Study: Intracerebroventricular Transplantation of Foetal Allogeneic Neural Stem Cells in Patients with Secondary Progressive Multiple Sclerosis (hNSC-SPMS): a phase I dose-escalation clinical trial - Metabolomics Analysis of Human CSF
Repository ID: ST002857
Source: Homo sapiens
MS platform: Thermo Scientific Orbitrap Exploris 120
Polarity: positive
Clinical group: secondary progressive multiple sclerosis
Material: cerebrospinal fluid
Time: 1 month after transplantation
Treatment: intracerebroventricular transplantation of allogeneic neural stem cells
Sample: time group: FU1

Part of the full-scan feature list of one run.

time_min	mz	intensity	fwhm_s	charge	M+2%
0.67	224.8649	8.7e5	1	-	-
0.67	398.7408	8.4e5	1	-	-
0.67	340.7821	7.0e5	1	-	-
0.67	456.6996	6.6e5	1	-	-
0.67	554.6459	6.6e5	1	-	-
0.67	328.8023	5.9e5	1	-	-
0.67	458.6965	5.5e5	1	-	-
0.67	396.7438	4.0e5	1	-	-
0.67	259.0277	1.8e5	1	-	-
0.67	98.9201	1.4e5	1	-	-
0.68	270.7976	8.5e5	1	-	-
0.68	666.5258	8.4e5	1	-	-
0.68	225.0345	7.8e5	1	-	-
0.68	98.9190	7.8e5	2	-	-
0.68	734.5129	6.7e5	1	-	-
0.68	212.8389	4.6e5	1	-	-
0.68	328.7562	4.4e5	1	-	-
0.68	214.8360	4.1e5	2	-	-
0.68	142.9005	4.0e5	1	-	-
0.68	316.9864	3.8e5	1	-	-
0.68	635.1474	2.9e5	4	-	-
0.68	670.5195	2.2e5	1	-	-
0.68	374.9448	1.6e5	1	-	-
0.68	506.6263	8.2e5	1	-	-
0.68	786.4370	8.1e5	1	-	-
0.68	364.9162	8.1e5	2	-	-
0.68	330.7533	8.0e5	1	-	-
0.68	778.4485	8.0e5	1	-	-
0.68	366.9132	7.7e5	2	-	-
0.68	386.7149	7.2e5	1	-	-
0.68	504.6293	7.2e5	1	-	-
0.68	152.0318	7.1e5	1	-	-
0.68	564.5851	7.0e5	1	-	-
0.68	544.6170	6.9e5	1	-	-
0.68	722.4871	6.9e5	1	-	-
0.68	308.9546	6.3e5	2	-	-
0.68	378.7291	6.2e5	1	-	-
0.68	450.6648	6.0e5	1	-	-
0.68	848.5857	6.0e5	1	-	-
0.68	562.5879	5.9e5	1	-	-
0.68	424.8718	5.9e5	2	-	-
0.68	274.7917	5.9e5	1	-	-
0.68	508.6233	5.9e5	1	-	-
0.68	724.4844	5.8e5	1	-	-
0.68	798.4167	5.8e5	1	-	-
0.68	482.8305	5.6e5	1	-	-
0.68	156.0767	5.5e5	1	-	-
0.68	842.5943	5.5e5	1	-	-
0.68	422.8748	5.4e5	1	-	-
0.68	784.6361	5.3e5	1	-	-
0.68	622.5437	5.2e5	1	-	-
0.68	566.5824	5.1e5	1	-	-
0.68	796.4200	5.1e5	1	-	-
0.68	726.4815	5.0e5	1	-	-
0.68	902.5502	4.8e5	1	-	-
0.68	540.7892	4.8e5	1	-	-
0.68	800.4137	4.2e5	1	-	-
0.68	480.8333	4.1e5	1	-	-
0.68	602.5757	3.8e5	1	-	-
0.68	250.9959	3.8e5	2	-	-
0.68	612.5609	3.8e5	1	-	-
0.68	426.8688	3.7e5	1	-	-
0.68	598.7480	3.6e5	1	-	-
0.68	484.8276	3.6e5	1	-	-
0.68	444.6735	3.6e5	1	-	-
0.68	504.8718	3.6e5	1	-	-
0.68	542.7863	3.5e5	1	-	-
0.68	720.4902	3.5e5	1	-	-
0.68	620.5470	3.3e5	1	-	-
0.68	600.7458	3.3e5	2	-	-
0.68	185.0323	3.2e5	1	-	-
0.68	898.3600	3.2e5	1	-	-
0.68	502.6324	2.6e5	1	-	-
0.68	189.1345	2.6e5	1	-	-
0.68	554.6024	2.5e5	1	-	-
0.68	368.9103	2.4e5	1	-	-
0.68	560.5914	2.2e5	1	-	-
0.68	320.7704	2.1e5	1	-	-
0.68	170.9697	1.9e5	2	-	-
0.68	656.7065	1.7e5	1	-	-
0.68	596.7510	1.4e5	1	-	-
0.69	554.7985	8.1e5	1	-	-
0.69	844.5917	7.6e5	1	-	-
0.69	846.5887	7.5e5	1	-	-
0.69	498.8367	7.4e5	1	-	-
0.69	672.7130	7.3e5	1	-	-
0.69	786.6331	6.5e5	1	-	-
0.69	728.6745	6.5e5	1	-	-
0.69	550.8047	5.7e5	1	-	-
0.69	145.0487	5.7e5	1	-	-
0.69	788.6302	5.6e5	1	-	-
0.69	164.0293	5.6e5	1	-	-
0.69	726.6775	5.3e5	1	-	-
0.69	614.7542	5.3e5	1	-	-
0.69	730.6716	5.0e5	1	-	-
0.69	904.5473	4.8e5	1	-	-
0.69	666.7217	4.0e5	1	-	-
0.69	608.7633	4.0e5	1	-	-
0.69	328.9986	3.3e5	1	-	-
0.69	176.1029	3.0e5	1	-	-
0.69	674.7097	2.9e5	1	-	-
0.69	263.0268	2.1e5	1	-	-
0.69	604.9357	1.3e5	1	-	-
0.69	279.0476	1.1e5	4	-	-
0.69	734.8623	1.1e5	1	-	-
0.69	499.0334	8.0e5	1	-	-
0.69	231.1451	5.8e5	1	-	-
0.69	127.0391	5.3e5	68	-	-
0.69	616.9476	5.2e5	1	-	-
0.69	436.8841	4.8e5	1	-	-
0.69	115.0633	3.9e5	1	-	-
0.69	614.9507	3.6e5	1	-	-
0.69	501.0301	3.5e5	1	-	-
0.69	211.0188	3.1e5	1	-	-
0.69	263.0082	2.9e5	1	-	-
0.69	429.0623	2.5e5	1	-	-
0.69	276.1190	2.2e5	1	-	-
0.69	618.9446	2.1e5	1	-	-
0.69	103.0391	2.0e5	1	-	-
0.69	790.8238	1.8e5	1	-	-
0.69	340.9517	1.3e5	1	-	-
0.70	76.0757	8.0e5	1	-	-
0.70	129.0659	7.6e5	1	-	-
0.70	332.0952	6.5e5	2	-	-
0.70	354.0771	4.1e5	1	-	-
0.70	249.1557	3.8e5	1	-	-
0.70	233.0631	3.2e5	2	-	-
0.70	87.0441	2.9e5	1	-	-
0.70	87.0805	2.3e5	1	-	-
0.70	117.0548	2.2e5	2	-	-
0.70	412.0358	2.1e5	2	-	-
0.70	335.0949	1.7e5	1	-	-
0.70	99.0442	1.4e5	3	-	-
0.70	85.0284	1.3e5	1	-	-
0.70	238.9669	6.4e5	2	-	-
0.70	146.1176	6.0e5	1	-	-
0.70	310.1132	3.6e5	2	-	-
0.70	245.1356	2.8e5	1	-	-
0.70	133.0738	2.3e5	1	-	-
0.70	184.0946	2.2e5	2	-	-
0.70	579.1718	1.7e5	1	-	-
0.70	162.9977	1.5e5	1	-	-
0.70	505.1527	1.2e5	2	-	-
0.70	138.0550	1.1e5	2	-	-
0.70	321.0323	9.0e4	2	-	-
0.70	277.0894	8.9e4	2	-	-
0.71	187.0576	6.3e5	1	-	-
0.71	116.0707	5.8e5	2	-	-
0.71	170.0326	1.5e5	2	-	-
0.71	264.0771	1.3e5	3	-	-
0.71	360.1014	1.3e5	2	-	-
0.71	268.0904	7.8e4	2	-	-
0.71	305.0979	8.6e5	1	-	-
0.71	267.0587	8.1e5	1	-	-
0.71	157.0972	8.1e5	1	-	-
0.71	212.1030	6.9e5	1	-	-
0.71	165.0546	6.5e5	1	-	-
0.71	276.1441	6.4e5	1	-	-
0.71	245.0768	6.3e5	1	-	-
0.71	244.0791	6.3e5	2	-	-
0.71	171.1128	6.2e5	1	-	-
0.71	314.0846	6.1e5	1	-	-
0.71	252.9721	5.7e5	1	-	-
0.71	274.0921	5.6e5	1	-	-
0.71	211.0689	5.5e5	1	-	-
0.71	130.0863	5.3e5	1	-	-
0.71	247.0924	4.8e5	2	-	-
0.71	246.0907	4.8e5	1	-	-
0.71	224.1281	4.8e5	1	-	-
0.71	141.0183	4.7e5	1	-	-
0.71	137.0458	4.6e5	1	-	-
0.71	291.0700	4.4e5	1	-	-
0.71	194.1175	4.2e5	1	-	-
0.71	283.1401	4.1e5	1	-	-
0.71	256.0927	4.0e5	1	-	-
0.71	257.0744	3.9e5	1	-	-
0.71	173.0420	3.6e5	1	-	-
0.71	284.0740	3.5e5	1	-	-
0.71	233.1132	3.4e5	1	-	-
0.71	212.9995	3.4e5	1	-	-
0.71	183.0844	3.2e5	1	-	-
0.71	186.1124	3.2e5	1	-	-
0.71	152.0473	3.0e5	1	-	-
0.71	349.0618	2.7e5	1	-	-
0.71	188.1281	2.6e5	1	-	-
0.71	176.1281	2.0e5	1	-	-
0.71	405.0492	2.0e5	1	-	-
0.71	246.1084	1.8e5	2	-	-
0.71	174.1125	1.7e5	1	-	-
0.71	278.1245	1.7e5	1	-	-
0.71	102.1279	1.7e5	2	-	-
0.71	148.0968	1.6e5	1	-	-
0.71	292.1026	1.6e5	2	-	-
0.71	148.9822	1.5e5	1	-	-
0.71	189.1233	1.5e5	1	-	-
0.71	269.0743	1.4e5	2	-	-
0.71	209.0556	1.3e5	1	-	-
0.71	186.0760	1.3e5	2	-	-
0.71	111.0555	1.3e5	1	-	-
0.71	289.0408	1.2e5	1	-	-
